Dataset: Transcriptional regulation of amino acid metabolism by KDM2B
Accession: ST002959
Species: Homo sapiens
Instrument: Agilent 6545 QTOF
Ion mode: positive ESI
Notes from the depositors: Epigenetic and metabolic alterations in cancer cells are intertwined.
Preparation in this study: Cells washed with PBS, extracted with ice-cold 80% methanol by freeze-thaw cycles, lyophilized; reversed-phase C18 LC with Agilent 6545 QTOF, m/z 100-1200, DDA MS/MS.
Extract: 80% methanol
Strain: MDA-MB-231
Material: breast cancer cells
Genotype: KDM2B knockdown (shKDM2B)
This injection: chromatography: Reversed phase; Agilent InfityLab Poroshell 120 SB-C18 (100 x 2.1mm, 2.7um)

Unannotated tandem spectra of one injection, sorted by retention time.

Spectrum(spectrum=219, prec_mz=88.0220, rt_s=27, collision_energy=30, mzs=[56.0506,58.0659,69.0706,70.0662,72.9987], intensities=[3,2,3,100,8])

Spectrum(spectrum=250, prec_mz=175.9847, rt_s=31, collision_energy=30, mzs=[57.0708,62.9907,74.9383,77.0062,86.0068,88.0220,89.0253,90.0182,94.0655,95.0167,98.9844,114.9567,115.9641,116.9728,117.9798,130.0324,131.0361,132.0282,132.9668,137.0627,143.9588,149.0230,161.0083,161.9707], intensities=[1,2,2,1,2,100,4,2,1,2,1,12,6,4,8,89,5,2,4,1,2,1,4,2])

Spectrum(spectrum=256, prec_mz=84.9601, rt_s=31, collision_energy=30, mzs=[55.0551,56.0506,56.9659,67.0551,68.0253,71.9528,84.9603], intensities=[3,100,8,6,4,10,29])

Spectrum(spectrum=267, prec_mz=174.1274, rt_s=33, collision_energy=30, mzs=[57.0708,72.9379,80.9454,86.0068,88.0221,89.9405,90.9480,95.0167,97.9695,98.9844,102.9478,107.9507,113.9640,116.9667,117.9665,119.9514,128.9507,130.0325,130.9811,131.9736,132.0801,141.9581,144.9981,156.9972,159.0128,160.0135,161.0092,174.1287], intensities=[1,12,2,2,100,2,4,2,2,2,1,2,20,5,1,2,2,88,5,3,3,8,3,3,33,9,4,57])

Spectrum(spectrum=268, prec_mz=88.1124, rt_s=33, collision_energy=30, mzs=[56.0505,58.0658,68.0503,70.0661,72.0450,72.9987], intensities=[3,2,2,100,3,7])

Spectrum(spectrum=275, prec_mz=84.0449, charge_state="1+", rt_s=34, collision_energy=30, mzs=[55.0551,56.0506,56.9655,71.9530,84.0453], intensities=[2,19,1,1,100])

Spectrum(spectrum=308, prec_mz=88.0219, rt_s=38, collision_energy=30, mzs=[56.0506,60.0451,68.0503,69.0707,70.0661,72.9987], intensities=[2,2,2,3,100,7])

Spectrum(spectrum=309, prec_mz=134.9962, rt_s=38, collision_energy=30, mzs=[53.0394,55.9353,84.9604,91.0551,91.9416,95.0501,104.9480,107.0491], intensities=[19,30,39,43,16,26,19,100])

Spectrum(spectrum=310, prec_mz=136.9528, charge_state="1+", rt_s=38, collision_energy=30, mzs=[55.9353,90.9480,91.0550,118.9435], intensities=[41,35,100,37])

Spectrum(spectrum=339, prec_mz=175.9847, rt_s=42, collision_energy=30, mzs=[62.9907,74.9383,77.0062,81.0007,86.0066,88.0221,89.0255,90.0182,94.0655,95.0167,98.9844,114.9569,115.9643,116.9729,117.9799,128.9507,130.0325,131.0356,132.0282,132.9667,133.9747,137.0628,143.9588,161.0112,161.9706], intensities=[2,2,2,1,3,100,3,2,2,3,2,12,5,4,9,1,92,6,2,5,1,2,2,3,3])

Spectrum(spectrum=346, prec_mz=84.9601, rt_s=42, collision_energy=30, mzs=[56.0502,57.0344,67.0551,68.0253,71.9529,84.9603], intensities=[100,6,4,3,10,33])

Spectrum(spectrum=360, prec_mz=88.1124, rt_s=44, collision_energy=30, mzs=[56.0505,58.0659,68.0503,69.0706,70.0661,71.0691,72.0451,72.9986], intensities=[3,3,2,2,100,2,3,8])

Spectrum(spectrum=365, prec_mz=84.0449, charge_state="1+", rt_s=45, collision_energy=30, mzs=[55.0551,56.0506,56.9659,71.9530,84.0453], intensities=[1,17,1,1,100])

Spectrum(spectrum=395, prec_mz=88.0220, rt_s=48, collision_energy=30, mzs=[56.0506,58.0663,59.0501,60.0451,68.0503,69.0708,70.0661,72.9986], intensities=[2,2,2,2,2,4,100,7])

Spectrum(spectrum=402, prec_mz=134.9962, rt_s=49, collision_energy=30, mzs=[55.9353,72.8858,84.9604,90.0182,90.9480,91.0551,95.0501,107.0499], intensities=[46,24,70,25,27,67,47,100])

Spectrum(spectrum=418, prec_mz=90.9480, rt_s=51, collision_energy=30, mzs=[55.9353,60.0455,70.0661,71.9298,72.0816,72.9377,73.0845], intensities=[4,4,6,3,100,21,3])

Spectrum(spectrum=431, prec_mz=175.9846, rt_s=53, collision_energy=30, mzs=[57.0708,62.9907,74.9383,77.0062,86.0068,88.0221,89.0254,90.0182,94.0655,95.0167,98.9844,114.9569,115.9641,116.9726,117.9799,118.9546,130.0325,131.0356,132.0282,132.9668,137.0628,143.9588,161.0092,161.9688], intensities=[1,2,2,2,2,100,3,2,1,2,1,11,6,5,8,1,84,5,1,4,2,1,3,2])

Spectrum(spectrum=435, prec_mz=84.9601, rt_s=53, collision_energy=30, mzs=[55.0551,56.0502,57.0581,67.0551,70.0661,71.0738,71.9530,84.9604], intensities=[3,100,12,5,5,17,14,39])

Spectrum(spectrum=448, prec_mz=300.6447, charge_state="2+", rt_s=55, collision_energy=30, mzs=[58.0659,70.0657,74.0609,85.0288,86.0606,97.0289,98.0607,100.0759,110.0609,112.0760,116.0712,128.0708,140.0700,158.0812,176.0913,177.0954,221.1230,246.1201,263.1457,264.1488,288.1314,365.1678,383.1754,390.1617,407.1898,408.1928,425.1991,426.1989], intensities=[4,4,25,4,40,2,11,2,10,4,2,2,6,16,58,4,8,12,100,9,3,2,2,3,39,7,55,9])

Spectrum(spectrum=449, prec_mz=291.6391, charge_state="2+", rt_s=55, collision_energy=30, mzs=[50.0106,57.5481,58.0663,62.2831,70.1034,74.0606,84.5268,85.0295,86.0610,98.0604,110.0608,112.0769,119.4620,123.3929,140.0700,158.0806,176.0907,221.1233,246.1202,256.1336,263.1452,264.1487,288.1315,365.1682,390.1613,407.1896,408.1898], intensities=[2,2,3,2,9,24,2,6,38,11,8,3,2,2,4,15,48,7,10,16,58,4,2,9,11,100,18])

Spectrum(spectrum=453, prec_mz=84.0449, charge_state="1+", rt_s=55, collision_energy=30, mzs=[55.0550,56.0506,57.0582,67.0551,70.0662,71.0737,71.9524,84.0453], intensities=[3,19,5,1,2,5,1,100])

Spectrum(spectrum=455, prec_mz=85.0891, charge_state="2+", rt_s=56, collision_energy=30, mzs=[55.0551,56.0506,57.0582,57.5598,58.0660,63.8389,67.0551,68.0503,69.0341,69.8814,70.0662,71.0737,71.5753,71.9525,72.0816,78.3470,81.5022,82.0655,83.0861,86.6940,90.8863,97.7354,98.0975,102.9706,112.1128,113.1160,128.7953], intensities=[15,49,97,7,9,1,2,2,2,8,37,100,10,6,4,1,1,2,1,1,1,1,2,2,32,3,1])

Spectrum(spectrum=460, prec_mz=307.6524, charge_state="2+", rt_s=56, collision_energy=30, mzs=[72.0817,74.0608,84.0812,85.0288,86.0606,98.0607,110.0609,112.1129,129.1385,140.0699,146.1645,158.0812,176.0913,185.1283,188.1756,203.1391,216.1231,221.1232,234.1326,239.1596,246.1199,263.1458,264.1490,272.1989,290.2066,407.1901,439.2163,440.2136], intensities=[5,20,8,4,33,10,8,10,35,5,8,13,54,8,5,7,17,9,20,6,13,100,9,19,12,21,43,7])

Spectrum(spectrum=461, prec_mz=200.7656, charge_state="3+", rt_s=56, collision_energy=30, mzs=[70.0661,71.0498,73.0289,74.0607,83.0135,85.0287,86.0605,98.0606,99.0442,101.0235,110.0608,114.0552,127.0390,132.0775,140.0700,155.9760,158.0813,176.0912,177.0951,186.0876,187.0083,194.1022,204.0983,221.1228,246.1199,263.1457,264.1492,294.1191], intensities=[3,5,4,10,6,7,15,5,25,10,4,5,5,6,3,3,10,53,4,4,3,3,4,14,19,100,9,4])

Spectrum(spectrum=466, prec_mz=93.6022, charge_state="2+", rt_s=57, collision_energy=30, mzs=[55.0551,56.0506,57.0582,57.5597,58.0659,69.5351,70.0661,71.0737,71.5753,72.0816,84.0812,85.0890,112.1128,113.1159,129.1384], intensities=[2,2,53,3,18,3,10,100,8,31,17,12,32,2,2])

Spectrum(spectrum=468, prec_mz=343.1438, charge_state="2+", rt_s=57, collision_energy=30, mzs=[58.0659,70.0661,74.0607,85.0295,86.0605,87.0642,98.0602,100.0759,110.0605,112.0757,116.0709,128.0706,140.0712,158.0810,176.0910,177.0951,186.0876,190.0551,221.1260,246.1204,263.1454,264.1482,291.1420,321.1535,466.2048,510.1942,511.2015,521.5961], intensities=[2,3,15,4,26,2,6,2,6,2,2,2,4,11,44,4,1,1,4,7,100,8,11,8,7,12,2,1])

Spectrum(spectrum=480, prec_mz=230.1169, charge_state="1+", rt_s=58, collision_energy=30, mzs=[57.0708,72.8852,84.9603,96.9955,102.9706,141.0007,158.0266,171.0809,186.1430,188.9541,189.0921,198.9409,200.1064,216.9512,230.1178], intensities=[1,1,10,1,1,1,1,3,1,1,1,1,4,10,100])

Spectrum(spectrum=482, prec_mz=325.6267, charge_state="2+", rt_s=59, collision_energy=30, mzs=[60.0565,74.0608,98.0604,110.0608,140.0700,158.0812,169.0347,173.0728,176.0913,179.5885,180.0875,182.0658,185.0734,186.0803,186.5797,187.0447,195.0854,206.0757,215.0843,223.0759,246.1202,263.1458,264.1487,303.1245,333.1503,371.1513,372.1499,407.1900], intensities=[9,47,20,9,13,9,10,17,48,31,9,14,17,19,10,10,19,17,13,10,14,100,10,26,14,57,11,10])

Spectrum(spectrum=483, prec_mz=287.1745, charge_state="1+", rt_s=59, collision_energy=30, mzs=[59.0902,84.9604,95.0492,119.0865,135.0795,182.0961,216.9513,228.1376,234.9605,240.1553,240.9512,241.1574,241.9547,258.9654,259.9637,276.9761,287.1738], intensities=[1,2,1,8,5,1,2,2,1,3,24,1,7,37,8,4,100])

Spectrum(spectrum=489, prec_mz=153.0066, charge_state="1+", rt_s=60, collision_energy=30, mzs=[69.9836,70.9804,84.9603,86.9935,87.9935,88.9909,102.0098,102.9705,104.9489,106.0040,107.0017,116.9859,119.0186,120.0197,121.0163,133.9995,134.9952,138.0312,139.0271,153.0056], intensities=[2,3,100,1,3,7,4,9,1,3,6,8,2,15,29,3,10,2,5,5])

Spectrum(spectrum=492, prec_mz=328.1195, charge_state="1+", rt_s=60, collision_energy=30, mzs=[98.9845,174.9928,176.9901,214.1390,214.9174,215.1411,218.9839,232.9276,250.9396,263.1459,282.8972,299.9058,300.9033], intensities=[25,2,1,100,3,9,3,6,2,2,2,2,2])

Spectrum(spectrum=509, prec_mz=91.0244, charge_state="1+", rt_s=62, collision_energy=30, mzs=[55.9353,58.9985,60.0455,65.0394,70.0661,70.9987,72.0817,72.9376,73.0851,77.0088,82.1050], intensities=[6,5,4,4,10,10,100,17,76,9,3])

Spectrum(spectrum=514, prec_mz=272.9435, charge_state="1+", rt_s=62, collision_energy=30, mzs=[90.9776,204.9576,214.9369,240.9187,258.9294], intensities=[100,3,1,2,3])

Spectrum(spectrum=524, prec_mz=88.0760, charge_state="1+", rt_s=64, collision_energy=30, mzs=[56.0502,58.0659,60.0451,68.0503,68.9830,70.0662,70.9806,72.0817,72.9987,88.0761], intensities=[1,1,1,1,5,28,1,32,2,100])

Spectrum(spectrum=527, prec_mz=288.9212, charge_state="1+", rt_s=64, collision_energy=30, mzs=[90.9776,220.9357], intensities=[100,12])

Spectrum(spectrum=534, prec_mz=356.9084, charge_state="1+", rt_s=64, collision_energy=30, mzs=[90.9776,106.9513,164.9297,186.9113,220.9362,221.9369,288.8611], intensities=[100,4,4,1,95,2,9])

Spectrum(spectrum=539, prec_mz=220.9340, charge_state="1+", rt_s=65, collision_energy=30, mzs=[90.9776], intensities=[100])

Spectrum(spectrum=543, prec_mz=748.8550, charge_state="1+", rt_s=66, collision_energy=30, mzs=[90.9768,106.9513,120.9872,158.9634,174.9379,191.0780,204.9582,226.9524,227.9545,242.9253,272.9458,273.9453,322.8853,338.8632,340.9317,384.8589,408.9177,418.8189,436.8683,452.8387,476.7800,486.8094,498.7817,504.8481,520.8339,538.7758,572.8460,588.8159], intensities=[63,3,1,56,1,2,8,100,2,2,73,8,3,2,8,1,1,1,2,3,2,2,2,2,3,2,1,1])

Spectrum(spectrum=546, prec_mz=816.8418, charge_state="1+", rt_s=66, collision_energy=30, mzs=[80.9482,90.9775,106.9514,122.9249,158.9649,159.9680,174.9379,191.0781,204.9583,226.9521,227.9578,242.9253,272.9456,273.9451,322.8840,338.8632,340.9305,390.8720,408.9177,418.8189,452.8387,476.7739,486.8098,498.7712,520.7723,544.7725,554.7310,634.7139], intensities=[3,65,4,3,46,2,3,4,4,100,2,3,50,5,7,4,10,2,2,2,2,9,8,3,4,6,2,2])

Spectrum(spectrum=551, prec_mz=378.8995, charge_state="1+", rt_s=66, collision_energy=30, mzs=[80.9483,82.9455,90.9776,106.9514,158.9651,164.9297,174.9380,186.9113,191.0781,198.9755,204.9221,242.9253,246.8690,254.8994,264.8423,268.8730,280.9041,282.8666,284.8888,286.9892,288.8610,306.8719,328.8552,333.0176,342.8622,350.8322,360.8713,368.8420], intensities=[6,2,13,100,5,53,26,10,2,4,2,2,2,4,2,16,2,6,3,2,19,9,2,2,2,4,2,7])

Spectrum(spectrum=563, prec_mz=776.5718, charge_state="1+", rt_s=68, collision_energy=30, mzs=[80.9489,82.9455,96.9221,98.9190,112.8961,114.8938,302.8282,304.8268,312.8577,360.7870,362.7835,386.8140,418.7454,420.7436,444.7694,446.7682,470.7961,476.7024,478.7030,504.7313,506.7688,526.7063,528.7571,530.7562,550.7388,586.7170,588.7075,736.6598], intensities=[100,36,41,16,19,10,27,15,7,15,10,10,10,11,14,23,14,8,15,17,7,6,41,9,10,10,6,11])

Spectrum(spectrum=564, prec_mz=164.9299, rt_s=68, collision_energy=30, mzs=[62.9827,164.9297], intensities=[9,100])

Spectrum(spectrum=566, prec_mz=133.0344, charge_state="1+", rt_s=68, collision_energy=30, mzs=[63.7862,72.0306,89.1298,101.8277,102.6335,105.0041,119.0199], intensities=[65,90,73,69,78,100,99])

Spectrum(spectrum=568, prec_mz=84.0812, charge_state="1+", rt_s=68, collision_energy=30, mzs=[55.0551,56.0506,80.8688,82.0655,84.0812], intensities=[6,4,1,2,100])

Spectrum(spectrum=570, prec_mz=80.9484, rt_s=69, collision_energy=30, mzs=[53.2683,54.5965,55.6602,72.8882,74.9199,80.9489], intensities=[1,1,1,2,1,100])

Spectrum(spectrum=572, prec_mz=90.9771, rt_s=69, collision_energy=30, mzs=[72.7992,76.8367,78.0166,87.6038], intensities=[100,96,77,81])

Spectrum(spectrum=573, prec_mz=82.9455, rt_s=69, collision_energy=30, mzs=[54.0976,57.8858,67.5094,71.7277,82.9455], intensities=[1,1,1,3,100])

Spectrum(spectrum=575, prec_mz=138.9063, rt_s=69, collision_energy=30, mzs=[54.5472,60.2109,70.7164,70.8316,80.9488], intensities=[4,4,11,4,100])

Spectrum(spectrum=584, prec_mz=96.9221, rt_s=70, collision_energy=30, mzs=[70.2383,70.3423,87.0843,96.9221], intensities=[5,19,5,100])

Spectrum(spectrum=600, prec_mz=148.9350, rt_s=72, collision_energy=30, mzs=[80.9489,84.0453,102.0561,120.0037], intensities=[100,53,19,17])

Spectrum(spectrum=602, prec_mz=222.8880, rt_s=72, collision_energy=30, mzs=[96.9221,162.9566,164.0291,164.9297], intensities=[20,1,3,100])
